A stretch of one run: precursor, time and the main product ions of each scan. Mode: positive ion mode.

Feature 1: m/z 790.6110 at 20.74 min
184.0734 <1.000>; 186.0776 <0.432>; 185.0768 <0.422>; 187.0811 <0.096>; 124.9998 <0.039>

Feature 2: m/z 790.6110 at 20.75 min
184.0532 <1.000>; 185.0567 <0.471>; 186.0778 <0.452>; 187.0716 <0.114>

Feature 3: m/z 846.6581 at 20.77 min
808.6552 <1.000>; 788.6721 <0.659>; 184.0323 <0.414>; 809.7347 <0.256>; 787.6024 <0.205>; 663.4917 <0.080>; 817.6649 <0.072>; 786.7663 <0.063>

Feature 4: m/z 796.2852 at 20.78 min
184.0735 <1.000>; 185.0770 <0.116>

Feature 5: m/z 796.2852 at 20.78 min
184.0532 <1.000>; 185.0410 <0.132>; 555.3780 <0.098>; 554.3468 <0.038>

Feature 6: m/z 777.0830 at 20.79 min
183.9731 <1.000>; 185.0436 <0.207>; 390.2256 <0.113>; 186.0159 <0.083>; 652.5595 <0.064>; 758.6243 <0.042>; 387.3294 <0.032>

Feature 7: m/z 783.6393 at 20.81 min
184.0928 <1.000>; 724.5577 <0.292>; 765.7007 <0.149>; 783.6410 <0.055>; 723.5848 <0.052>; 600.6007 <0.046>; 185.0717 <0.037>

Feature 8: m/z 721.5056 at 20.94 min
184.0734 <1.000>; 185.0768 <0.279>; 186.0779 <0.178>; 280.3004 <0.047>

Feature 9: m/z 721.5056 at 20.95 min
184.0559 <1.000>; 184.9894 <0.234>; 597.5111 <0.156>; 186.0370 <0.098>; 596.5242 <0.081>; 575.5858 <0.045>; 280.3306 <0.040>; 479.2574 <0.032>

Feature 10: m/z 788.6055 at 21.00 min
184.0379 <1.000>; 185.0199 <0.231>; 186.0289 <0.079>

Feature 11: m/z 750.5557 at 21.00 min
184.0733 <1.000>; 185.0769 <0.214>; 146.9817 <0.135>; 186.0778 <0.065>; 626.5215 <0.038>; 124.9998 <0.036>

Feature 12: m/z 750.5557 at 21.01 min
625.4883 <1.000>; 184.0353 <0.957>; 626.4893 <0.662>; 390.2570 <0.386>; 185.0219 <0.170>; 707.4930 <0.145>; 364.2332 <0.103>; 706.4819 <0.092>; 732.5439 <0.091>; 361.2130 <0.083>; 392.2427 <0.070>; 609.5372 <0.045>; 603.6359 <0.035>; 608.5976 <0.035>; 387.2753 <0.031>

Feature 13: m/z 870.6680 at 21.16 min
812.6504 <1.000>; 811.5735 <0.129>; 810.6002 <0.090>; 184.0433 <0.081>; 834.5979 <0.035>

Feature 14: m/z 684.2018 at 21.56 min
341.0178 <1.000>; 355.0703 <0.480>; 359.0286 <0.448>; 221.0845 <0.403>; 429.0886 <0.244>; 149.0449 <0.207>; 225.0431 <0.185>; 281.0513 <0.179>; 400.9848 <0.150>; 285.0097 <0.141>; 207.0325 <0.130>; 266.9991 <0.119>; 147.0658 <0.117>; 239.0950 <0.085>; 299.0619 <0.078>; 223.0637 <0.053>; 475.0034 <0.052>; 266.2843 <0.048>; 324.9863 <0.030>

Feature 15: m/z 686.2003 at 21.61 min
341.0177 <1.000>; 343.0155 <0.914>; 221.0845 <0.654>; 342.0182 <0.625>; 355.0701 <0.520>; 357.0681 <0.519>; 361.0263 <0.436>; 359.0286 <0.404>; 431.0875 <0.373>; 149.0448 <0.352>; 356.0705 <0.345>; 225.0433 <0.345>; 360.0291 <0.292>; 281.0511 <0.225>; 429.0885 <0.222>; 207.0324 <0.192>; 147.0657 <0.188>; 430.0890 <0.187>; 223.0794 <0.173>; 222.0848 <0.171>; 285.0102 <0.168>; 402.9823 <0.155>

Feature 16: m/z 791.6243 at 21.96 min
184.0733 <1.000>; 185.0768 <0.310>; 186.0776 <0.226>; 124.9997 <0.038>

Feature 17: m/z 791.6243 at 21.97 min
184.0109 <1.000>; 185.0341 <0.373>; 186.0036 <0.235>; 762.0231 <0.163>; 667.6564 <0.047>; 732.7613 <0.030>

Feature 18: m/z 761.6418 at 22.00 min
184.0851 <1.000>; 185.0135 <0.171>; 742.6748 <0.163>; 743.6823 <0.039>

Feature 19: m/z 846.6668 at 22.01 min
788.5948 <1.000>; 787.5289 <0.877>; 816.1526 <0.152>; 184.0509 <0.079>; 705.5028 <0.079>; 833.6705 <0.057>; 807.6690 <0.057>; 828.8988 <0.042>; 663.6705 <0.038>; 815.4120 <0.038>

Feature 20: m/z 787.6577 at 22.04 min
184.0582 <1.000>; 185.0288 <0.244>; 769.6441 <0.209>; 186.0199 <0.091>

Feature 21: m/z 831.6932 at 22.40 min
184.0169 <1.000>; 831.6981 <0.475>; 813.7189 <0.102>

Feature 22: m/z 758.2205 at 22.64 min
281.0515 <1.000>; 341.0182 <0.737>; 415.0373 <0.513>; 184.0737 <0.495>; 221.0847 <0.460>; 299.0621 <0.439>; 149.0451 <0.433>; 355.0706 <0.396>; 359.0290 <0.329>; 147.0659 <0.242>; 225.0434 <0.200>; 326.9663 <0.142>; 429.0890 <0.140>; 207.0327 <0.130>; 344.9769 <0.111>; 285.0100 <0.092>; 239.0952 <0.087>; 266.9993 <0.087>; 475.0040 <0.065>; 400.9852 <0.046>; 503.1068 <0.036>; 599.5960 <0.033>

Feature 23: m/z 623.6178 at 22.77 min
565.6240 <1.000>; 300.2680 <0.071>; 605.7034 <0.070>; 564.4004 <0.043>; 282.3180 <0.039>; 264.2858 <0.031>; 615.1417 <0.031>; 604.8698 <0.031>

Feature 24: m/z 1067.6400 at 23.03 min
955.5181 <1.000>; 899.4557 <0.879>; 843.3932 <0.698>; 1011.5800 <0.201>; 787.3311 <0.137>; 99.9408 <0.058>

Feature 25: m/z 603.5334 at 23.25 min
603.5252 <1.000>; 265.2004 <0.564>; 339.2838 <0.251>; 529.4915 <0.182>; 247.2004 <0.137>; 321.2498 <0.115>; 135.0846 <0.054>; 547.4741 <0.049>; 585.5086 <0.047>; 149.1158 <0.042>; 584.6038 <0.033>; 511.4656 <0.032>; 163.1562 <0.024>; 165.1323 <0.022>; 151.1176 <0.021>; 177.1745 <0.020>; 323.3301 <0.018>

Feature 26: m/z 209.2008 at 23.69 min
149.0258 <1.000>; 191.0099 <0.944>; 166.9854 <0.541>; 182.2136 <0.282>; 139.1746 <0.229>

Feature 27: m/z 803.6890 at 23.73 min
183.9915 <1.000>; 785.6744 <0.223>; 185.0386 <0.195>; 186.0454 <0.067>

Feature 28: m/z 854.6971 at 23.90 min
184.0837 <1.000>; 794.6737 <0.314>; 795.6565 <0.287>

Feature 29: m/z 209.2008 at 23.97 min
149.0336 <1.000>; 191.0369 <0.907>; 167.0048 <0.628>; 182.2277 <0.349>; 190.0813 <0.061>; 152.1268 <0.035>

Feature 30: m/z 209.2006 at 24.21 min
149.0272 <1.000>; 191.0013 <0.816>; 167.0343 <0.439>; 182.1976 <0.287>; 139.1005 <0.175>; 100.1393 <0.065>; 153.1274 <0.035>

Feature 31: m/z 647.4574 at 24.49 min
647.4591 <1.000>; 441.2925 <0.141>; 347.1776 <0.049>; 442.2955 <0.036>; 591.3968 <0.035>; 385.2298 <0.019>; 403.2404 <0.014>; 592.4005 <0.012>; 189.1641 <0.010>; 147.1171 <0.010>; 291.1148 <0.008>; 348.1808 <0.008>

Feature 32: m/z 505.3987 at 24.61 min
496.7637 <1.000>; 487.4321 <0.936>; 488.2489 <0.479>; 497.4548 <0.406>; 253.0859 <0.300>; 447.3693 <0.195>; 445.2810 <0.177>; 365.2137 <0.162>; 486.3729 <0.160>; 446.2331 <0.125>; 269.1438 <0.121>; 459.4941 <0.113>; 461.6516 <0.104>; 415.6766 <0.097>; 392.7754 <0.093>; 483.8454 <0.090>; 329.3152 <0.082>; 421.4426 <0.081>; 396.3972 <0.079>; 283.3397 <0.075>; 417.2837 <0.074>; 469.4934 <0.073>

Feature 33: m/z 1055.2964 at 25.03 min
355.0373 <1.000>; 356.1160 <0.495>; 281.0724 <0.428>; 430.1227 <0.387>; 429.0328 <0.357>; 1036.9098 <0.323>; 504.1345 <0.277>; 1038.1112 <0.253>; 340.9435 <0.250>; 503.1240 <0.245>; 282.0830 <0.207>; 578.2858 <0.122>; 415.0577 <0.108>; 995.1348 <0.107>; 267.0291 <0.085>; 970.4515 <0.083>; 1019.0635 <0.083>; 342.0772 <0.075>; 299.0699 <0.067>; 285.0634 <0.061>; 1046.2997 <0.058>; 1006.0305 <0.050>

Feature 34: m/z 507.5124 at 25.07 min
453.4336 <1.000>; 433.4337 <0.193>; 415.3980 <0.045>; 435.4382 <0.032>

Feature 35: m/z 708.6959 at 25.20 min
650.5569 <1.000>; 632.6595 <0.500>; 690.6278 <0.440>; 663.4872 <0.366>; 691.6817 <0.197>; 673.5777 <0.118>; 672.4645 <0.099>; 689.7476 <0.082>; 651.6490 <0.079>; 411.2494 <0.074>; 648.4108 <0.073>; 582.4222 <0.072>; 632.0576 <0.068>; 581.3242 <0.056>; 452.3887 <0.054>; 580.3810 <0.035>; 579.1410 <0.033>

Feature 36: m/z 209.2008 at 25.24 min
149.0461 <1.000>; 190.9729 <0.901>; 167.0486 <0.585>; 182.1688 <0.316>; 139.0493 <0.197>; 100.1341 <0.099>

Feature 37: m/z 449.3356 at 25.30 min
141.1451 <1.000>; 291.2080 <0.909>; 290.1609 <0.840>; 142.1659 <0.670>; 85.0810 <0.465>; 309.2039 <0.404>; 289.1140 <0.347>; 431.4072 <0.183>; 143.1458 <0.165>; 308.2621 <0.163>; 307.2720 <0.081>; 150.0670 <0.081>; 389.2509 <0.078>; 391.1345 <0.076>; 151.1438 <0.074>; 149.1095 <0.068>; 393.2245 <0.059>; 337.1646 <0.057>; 301.2462 <0.055>; 432.4558 <0.054>; 405.3483 <0.050>; 287.9759 <0.049>

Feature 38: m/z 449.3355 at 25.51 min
141.1604 <1.000>; 291.0777 <0.981>; 290.1647 <0.964>; 142.1527 <0.886>; 431.4183 <0.595>; 289.1151 <0.545>; 309.2736 <0.421>; 85.0620 <0.353>; 99.1296 <0.229>; 308.1031 <0.223>; 307.2606 <0.137>; 389.2051 <0.095>; 149.0563 <0.094>; 407.2363 <0.094>; 364.1361 <0.086>; 150.1714 <0.077>; 367.0956 <0.074>; 83.1182 <0.061>; 393.1889 <0.061>; 417.3488 <0.056>; 101.1197 <0.055>; 305.3396 <0.055>

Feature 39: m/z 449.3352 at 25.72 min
149.0227 <1.000>; 150.0267 <0.938>; 289.0453 <0.447>; 151.0284 <0.437>; 209.1961 <0.334>; 250.9925 <0.288>; 429.3271 <0.276>; 174.8390 <0.268>; 142.0638 <0.259>; 376.4615 <0.252>; 375.6773 <0.241>; 390.0072 <0.231>

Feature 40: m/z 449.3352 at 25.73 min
141.1063 <1.000>; 291.1255 <0.976>; 290.0991 <0.882>; 142.1512 <0.799>; 431.3722 <0.317>; 289.1241 <0.262>; 309.2178 <0.241>; 99.0451 <0.164>; 308.2650 <0.148>; 389.0591 <0.144>; 393.1141 <0.089>; 307.2718 <0.082>; 407.2584 <0.076>; 391.1776 <0.072>; 149.0206 <0.065>; 293.0975 <0.063>; 432.3817 <0.054>; 151.0491 <0.051>; 377.2332 <0.050>; 390.2202 <0.048>; 364.0206 <0.044>; 149.9633 <0.040>

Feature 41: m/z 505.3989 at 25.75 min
263.2318 <1.000>; 487.3998 <0.826>; 496.7123 <0.636>; 497.4432 <0.398>; 281.2302 <0.392>; 488.2686 <0.322>; 252.9813 <0.309>; 447.2666 <0.239>; 445.1771 <0.175>; 227.1320 <0.170>; 283.1534 <0.157>; 449.5074 <0.148>; 462.1563 <0.135>; 486.2894 <0.125>; 421.1311 <0.120>; 387.1255 <0.118>; 446.4810 <0.108>; 221.1156 <0.107>; 469.8806 <0.104>; 245.1813 <0.103>; 384.9994 <0.102>; 417.1952 <0.100>

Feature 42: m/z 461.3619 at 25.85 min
443.4086 <1.000>; 289.0904 <0.968>; 141.0833 <0.876>; 303.0713 <0.863>; 155.1414 <0.511>; 307.1554 <0.377>; 99.0784 <0.368>; 321.1734 <0.313>; 149.0164 <0.126>; 83.0695 <0.086>; 113.0773 <0.075>; 401.2050 <0.072>; 403.1032 <0.070>; 452.8056 <0.049>; 124.9883 <0.039>; 123.0738 <0.038>; 444.3498 <0.034>

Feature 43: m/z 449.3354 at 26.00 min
290.1489 <1.000>; 291.0659 <0.979>; 141.0872 <0.858>; 142.1629 <0.614>; 431.3331 <0.428>; 85.0942 <0.349>; 309.1487 <0.347>; 308.2592 <0.290>; 289.2984 <0.251>; 99.1131 <0.233>; 389.1903 <0.138>; 288.2932 <0.104>; 306.9801 <0.086>; 403.2015 <0.064>; 432.3284 <0.063>; 365.0763 <0.052>; 413.3323 <0.052>; 391.0768 <0.051>; 149.1451 <0.050>; 375.3221 <0.049>; 433.0810 <0.047>; 386.6740 <0.039>

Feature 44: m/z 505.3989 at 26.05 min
496.7552 <1.000>; 487.4394 <0.839>; 253.0633 <0.278>; 446.9986 <0.278>; 497.5318 <0.237>; 445.1989 <0.173>; 486.5738 <0.172>; 379.2172 <0.162>; 393.2024 <0.158>; 269.1190 <0.129>; 283.3068 <0.119>; 462.1709 <0.115>; 249.2289 <0.115>; 277.1516 <0.104>; 420.0174 <0.102>; 319.3028 <0.102>; 448.1376 <0.101>; 470.4985 <0.090>; 171.0207 <0.087>; 250.2885 <0.079>; 488.4008 <0.075>; 459.1508 <0.073>

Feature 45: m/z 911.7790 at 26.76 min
910.6610 <1.000>; 911.6625 <0.746>; 910.9474 <0.008>; 911.2763 <0.008>; 911.1924 <0.008>; 911.0137 <0.007>; 911.0999 <0.006>; 911.3447 <0.006>; 911.9275 <0.005>

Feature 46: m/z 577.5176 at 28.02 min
577.5111 <1.000>; 265.2261 <0.411>; 239.2145 <0.197>; 247.2279 <0.102>; 313.2607 <0.089>; 321.2835 <0.069>; 135.0947 <0.043>; 503.4568 <0.038>; 151.1743 <0.030>; 137.0982 <0.029>; 149.1075 <0.029>; 165.1294 <0.028>; 221.1915 <0.024>; 123.0992 <0.023>; 163.1578 <0.018>; 121.0778 <0.018>

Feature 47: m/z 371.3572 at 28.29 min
244.2549 <1.000>; 260.2843 <0.748>; 258.2879 <0.627>; 288.2932 <0.611>; 274.3088 <0.581>; 243.2892 <0.493>; 234.2913 <0.374>; 230.2516 <0.371>; 259.3271 <0.358>; 257.3220 <0.291>; 314.3036 <0.287>; 248.2893 <0.259>; 273.3272 <0.219>; 287.3454 <0.212>; 286.3073 <0.209>; 229.2832 <0.204>; 246.2720 <0.178>; 300.2980 <0.163>; 272.2737 <0.161>; 262.2800 <0.143>; 245.2609 <0.137>; 247.3014 <0.128>

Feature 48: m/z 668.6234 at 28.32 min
370.3193 <1.000>; 371.3246 <0.621>; 369.2910 <0.471>; 651.6119 <0.107>; 650.6210 <0.057>

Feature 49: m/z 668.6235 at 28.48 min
370.3875 <1.000>; 371.3575 <0.509>; 651.5907 <0.318>; 369.3568 <0.315>; 311.3832 <0.280>; 283.2662 <0.244>; 650.6624 <0.241>; 659.7614 <0.192>; 608.2615 <0.092>; 535.2367 <0.076>; 403.3676 <0.060>; 361.2771 <0.059>; 625.6134 <0.055>; 538.2422 <0.050>; 404.2654 <0.050>; 610.3787 <0.048>; 639.6865 <0.046>; 583.3531 <0.046>; 630.4025 <0.044>; 288.3549 <0.043>; 386.3712 <0.042>; 199.1290 <0.042>

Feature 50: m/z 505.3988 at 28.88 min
496.9917 <1.000>; 487.4284 <0.605>; 447.0867 <0.395>; 445.0464 <0.237>; 420.9935 <0.150>; 488.3573 <0.146>; 463.1507 <0.138>; 469.1786 <0.126>; 363.2063 <0.087>; 389.1024 <0.083>; 419.9661 <0.075>; 387.0219 <0.069>; 417.3671 <0.061>; 423.0502 <0.060>; 375.1255 <0.055>; 332.9665 <0.055>; 478.2244 <0.054>; 447.9634 <0.053>; 393.1492 <0.051>; 384.2365 <0.050>; 341.9298 <0.042>; 253.1525 <0.042>

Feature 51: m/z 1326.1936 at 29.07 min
1296.2289 <1.000>; 1308.2551 <0.932>; 1265.8370 <0.652>; 1308.9095 <0.451>; 1289.6697 <0.426>; 1314.0480 <0.309>; 1315.0518 <0.271>; 1154.4644 <0.179>; 675.7087 <0.172>; 1290.3994 <0.164>; 1208.0668 <0.161>; 1220.8943 <0.160>; 969.9507 <0.159>; 1316.2262 <0.157>; 957.6385 <0.150>; 1274.1281 <0.146>; 1276.8617 <0.136>; 1301.2128 <0.133>; 1310.1249 <0.129>; 956.3635 <0.127>; 1306.9543 <0.123>; 1264.4910 <0.118>

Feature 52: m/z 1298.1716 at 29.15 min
619.0625 <1.000>; 1001.4271 <0.930>; 705.9603 <0.866>; 1055.0277 <0.859>; 995.1028 <0.840>; 217.1901 <0.833>; 601.2725 <0.814>; 405.2963 <0.801>; 485.0110 <0.792>; 213.1834 <0.774>; 483.9969 <0.727>; 221.0426 <0.709>; 137.0243 <0.695>; 176.0901 <0.628>

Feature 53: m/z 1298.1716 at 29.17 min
1280.0986 <1.000>; 1281.0917 <0.732>; 1281.9917 <0.318>; 1269.1614 <0.313>; 1238.9783 <0.291>; 1250.1654 <0.247>; 1208.6930 <0.226>; 1267.9481 <0.190>; 1270.0638 <0.189>; 1264.1250 <0.182>; 1240.8954 <0.182>; 1283.2170 <0.165>; 968.0587 <0.137>; 986.7832 <0.130>; 1166.9620 <0.119>; 1286.6322 <0.118>; 859.9478 <0.117>; 1117.9458 <0.114>; 1241.7548 <0.109>; 1254.1101 <0.102>; 1272.3269 <0.098>; 1061.2738 <0.095>

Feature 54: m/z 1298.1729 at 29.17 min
744.8503 <1.000>; 682.0447 <0.928>; 215.0470 <0.903>; 1204.6766 <0.837>; 472.8817 <0.823>; 1028.7155 <0.817>; 338.1964 <0.794>; 1098.3489 <0.780>; 1257.7211 <0.722>; 336.9759 <0.722>; 1112.3562 <0.716>; 415.2589 <0.621>

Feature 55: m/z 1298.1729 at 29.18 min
1279.0747 <1.000>; 1280.0746 <0.464>; 1240.4484 <0.373>; 1282.1586 <0.347>; 1280.9562 <0.343>; 1249.7858 <0.291>; 1266.9894 <0.269>; 1044.1597 <0.267>; 1182.3229 <0.249>; 964.1295 <0.228>; 1213.1111 <0.216>; 1043.1027 <0.165>; 1159.8778 <0.155>; 1041.7618 <0.153>; 1282.8181 <0.149>; 1268.6700 <0.143>; 1084.8208 <0.142>; 1121.5250 <0.134>; 1128.0344 <0.129>; 1207.7931 <0.129>; 1268.0647 <0.123>; 1289.4434 <0.120>

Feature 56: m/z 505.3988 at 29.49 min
496.9874 <1.000>; 487.4036 <0.362>; 447.1824 <0.248>; 419.8211 <0.149>; 421.0201 <0.149>; 445.4442 <0.140>; 488.1290 <0.139>; 422.9808 <0.108>; 446.5414 <0.093>; 411.3151 <0.089>; 486.5825 <0.087>; 447.9543 <0.086>; 469.1824 <0.085>; 399.2968 <0.081>; 393.0178 <0.081>; 389.0363 <0.073>; 253.0316 <0.069>; 417.2741 <0.061>; 473.4999 <0.061>; 460.1281 <0.053>; 295.2340 <0.052>; 309.1150 <0.050>

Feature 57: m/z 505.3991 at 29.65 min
497.0197 <1.000>; 487.4036 <0.482>; 447.1146 <0.379>; 445.0726 <0.269>; 387.1141 <0.196>; 488.4110 <0.162>; 388.9950 <0.144>; 385.2253 <0.098>; 343.1599 <0.097>; 420.0870 <0.094>; 486.4853 <0.093>; 417.3397 <0.093>; 445.9656 <0.086>; 253.0729 <0.084>; 174.1333 <0.076>; 329.3394 <0.075>; 421.1001 <0.073>; 333.3946 <0.071>; 321.1748 <0.068>; 404.1022 <0.068>; 448.2753 <0.067>; 463.2851 <0.064>

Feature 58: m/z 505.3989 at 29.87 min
496.9632 <1.000>; 487.2210 <0.924>; 447.2130 <0.467>; 445.3525 <0.363>; 488.3750 <0.338>; 420.0144 <0.194>; 436.9220 <0.157>; 402.3970 <0.135>; 446.4191 <0.133>; 329.1720 <0.127>; 420.9014 <0.122>; 386.9850 <0.122>; 470.3386 <0.120>; 448.0811 <0.104>; 422.9080 <0.102>; 390.0775 <0.101>; 304.9694 <0.099>; 384.4012 <0.083>; 493.0919 <0.082>; 429.4866 <0.077>; 253.0710 <0.075>; 350.9811 <0.075>

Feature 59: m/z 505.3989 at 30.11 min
496.7954 <1.000>; 487.3843 <0.813>; 447.0848 <0.659>; 488.4802 <0.338>; 421.0756 <0.324>; 445.1936 <0.316>; 448.0663 <0.229>; 253.0280 <0.222>; 463.2535 <0.216>; 329.2422 <0.207>; 446.1335 <0.202>; 455.3747 <0.198>; 497.4137 <0.191>; 462.2880 <0.168>; 486.4189 <0.166>; 375.1479 <0.152>; 423.0141 <0.150>; 420.1718 <0.149>; 469.2018 <0.145>; 387.8927 <0.139>; 461.3286 <0.123>; 429.0312 <0.120>

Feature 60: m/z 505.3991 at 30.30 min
496.8409 <1.000>; 487.4306 <0.480>; 445.2110 <0.418>; 447.1027 <0.359>; 497.4894 <0.295>; 488.4001 <0.279>; 387.1414 <0.191>; 448.1558 <0.186>; 420.0552 <0.172>; 423.1831 <0.167>; 420.9521 <0.151>; 393.1971 <0.143>; 486.8117 <0.121>; 343.1775 <0.092>; 461.3711 <0.089>; 437.0797 <0.087>; 336.0052 <0.081>; 349.2495 <0.079>; 359.2014 <0.077>; 469.3839 <0.077>; 403.9900 <0.075>; 417.2234 <0.067>

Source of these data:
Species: Homo sapiens
Study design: Plasma lipidomics of two patient cohorts sampled before and one hour after an intervention: exercise treadmill testing or a planned myocardial infarction. Each patient serves as their own control.
Sample: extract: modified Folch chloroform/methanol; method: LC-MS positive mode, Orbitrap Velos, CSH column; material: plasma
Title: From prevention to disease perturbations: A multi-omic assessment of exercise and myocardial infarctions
